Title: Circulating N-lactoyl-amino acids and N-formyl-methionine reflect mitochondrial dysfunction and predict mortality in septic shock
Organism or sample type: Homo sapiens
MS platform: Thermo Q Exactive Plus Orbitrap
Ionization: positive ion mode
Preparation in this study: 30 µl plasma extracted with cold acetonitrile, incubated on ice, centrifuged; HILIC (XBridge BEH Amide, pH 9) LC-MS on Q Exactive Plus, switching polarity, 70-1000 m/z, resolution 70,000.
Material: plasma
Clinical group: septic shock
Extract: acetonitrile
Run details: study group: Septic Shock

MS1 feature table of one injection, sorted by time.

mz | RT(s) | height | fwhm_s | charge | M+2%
132.102 | 398 | 1.5e5 | 21 | - | -
221.077 | 398 | 1.2e5 | 6 | - | -
85.040 | 398 | 1.2e5 | 21 | - | -
268.165 | 398 | 7.7e4 | 5 | - | -
116.107 | 398 | 6.5e4 | 19 | - | -
143.081 | 399 | 8.8e5 | 6 | - | -
158.092 | 399 | 4.0e5 | 3 | - | -
145.097 | 399 | 2.8e5 | 9 | - | -
101.071 | 399 | 2.8e5 | 24 | - | -
88.038 | 399 | 2.8e5 | 5 | - | -
127.050 | 399 | 2.2e5 | 6 | - | -
124.037 | 399 | 1.9e5 | 5 | - | -
146.044 | 399 | 1.3e5 | 5 | - | -
81.045 | 399 | 1.2e5 | 29 | - | -
73.076 | 399 | 8.6e4 | 21 | - | -
346.009 | 401 | 1.1e6 | 15 | - | -
75.947 | 401 | 4.0e5 | 8 | - | -
78.768 | 401 | 3.3e5 | 16 | - | -
217.082 | 401 | 2.2e5 | 13 | - | -
110.060 | 401 | 8.3e4 | 64 | - | -
114.055 | 402 | 1.1e6 | 7 | - | -
915.226 | 402 | 1.1e6 | 5 | 1 | -
351.150 | 402 | 1.1e6 | 6 | - | -
645.118 | 402 | 1.0e6 | 12 | 1 | -
86.060 | 402 | 7.9e5 | 6 | - | -
88.039 | 402 | 7.1e5 | 3 | - | -
627.128 | 402 | 5.5e5 | 6 | - | -
315.095 | 402 | 5.0e5 | 7 | - | -
175.031 | 402 | 4.8e5 | 6 | - | -
73.399 | 402 | 2.3e5 | 5 | - | -
176.055 | 402 | 2.2e5 | 9 | - | -
134.045 | 402 | 2.0e5 | 18 | - | -
236.090 | 402 | 1.6e5 | 10 | - | -
203.103 | 402 | 1.4e5 | 9 | - | -
991.119 | 403 | 9.8e5 | 6 | 1 | -
371.075 | 403 | 9.8e5 | 7 | - | -
287.055 | 403 | 9.7e5 | 6 | - | -
73.452 | 403 | 8.3e5 | 3 | - | -
73.273 | 403 | 8.2e5 | 7 | - | -
665.075 | 403 | 7.7e5 | 6 | 1 | -
331.547 | 403 | 6.6e5 | 5 | - | -
166.026 | 403 | 6.2e5 | 6 | - | -
328.081 | 403 | 4.2e5 | 7 | - | -
429.012 | 403 | 4.0e5 | 6 | - | -
146.044 | 403 | 3.8e5 | 6 | - | -
77.800 | 403 | 3.8e5 | 6 | - | -
339.035 | 403 | 3.7e5 | 8 | - | -
82.759 | 403 | 3.1e5 | 6 | - | -
85.076 | 403 | 2.6e5 | 8 | - | -
205.082 | 403 | 2.4e5 | 13 | - | -
310.071 | 403 | 2.3e5 | 6 | - | -
73.524 | 403 | 1.8e5 | 7 | - | -
676.047 | 403 | 1.4e5 | 7 | - | -
134.117 | 403 | 1.4e5 | 20 | - | -
175.071 | 403 | 1.4e5 | 10 | - | -
101.047 | 403 | 1.3e5 | 8 | - | -
349.054 | 404 | 7.3e5 | 7 | - | -
83.060 | 404 | 5.1e5 | 12 | - | -
661.583 | 404 | 3.9e5 | 6 | - | -
376.063 | 404 | 3.7e5 | 5 | - | -
498.059 | 404 | 3.7e5 | 6 | - | -
307.114 | 404 | 3.4e5 | 5 | - | -
369.001 | 404 | 3.1e5 | 10 | - | -
507.055 | 404 | 2.7e5 | 6 | - | -
74.060 | 404 | 2.5e5 | 12 | - | -
349.017 | 404 | 2.5e5 | 18 | - | -
390.082 | 404 | 2.4e5 | 7 | - | -
113.071 | 404 | 1.9e5 | 15 | - | -
77.799 | 404 | 1.6e5 | 8 | - | -
140.002 | 404 | 1.5e5 | 6 | - | -
125.986 | 404 | 1.4e5 | 5 | - | -
826.100 | 405 | 2.3e5 | 6 | - | -
975.153 | 405 | 1.6e5 | 10 | - | -
103.058 | 405 | 1.1e5 | 8 | - | -
180.087 | 406 | 1.0e5 | 42 | - | -
191.091 | 406 | 7.7e4 | 6 | - | -
203.139 | 408 | 5.5e5 | 15 | - | -
683.064 | 408 | 3.4e5 | 10 | 1 | -
177.087 | 409 | 6.0e5 | 28 | - | -
102.091 | 409 | 4.8e5 | 7 | - | -
122.081 | 409 | 3.2e5 | 5 | - | -
393.057 | 409 | 2.4e5 | 8 | - | -
315.110 | 409 | 2.0e5 | 7 | - | -
127.050 | 409 | 1.5e5 | 17 | - | -
315.115 | 409 | 1.3e5 | 7 | - | -
124.037 | 409 | 1.3e5 | 6 | - | -
104.107 | 409 | 1.2e5 | 38 | - | -
523.072 | 409 | 1.1e5 | 5 | - | -
192.032 | 409 | 1.1e5 | 8 | - | -
309.093 | 409 | 9.5e4 | 5 | - | -
419.177 | 409 | 9.4e4 | 11 | - | -
351.013 | 409 | 8.5e4 | 13 | - | -
429.022 | 409 | 8.2e4 | 8 | - | -
266.160 | 410 | 3.0e5 | 6 | - | -
667.099 | 410 | 2.6e5 | 7 | 1 | -
192.050 | 410 | 1.2e5 | 11 | - | -
76.076 | 410 | 1.1e5 | 21 | - | -
141.066 | 410 | 1.1e5 | 47 | - | -
315.269 | 410 | 1.0e5 | 8 | - | -
705.046 | 410 | 9.6e4 | 6 | - | -
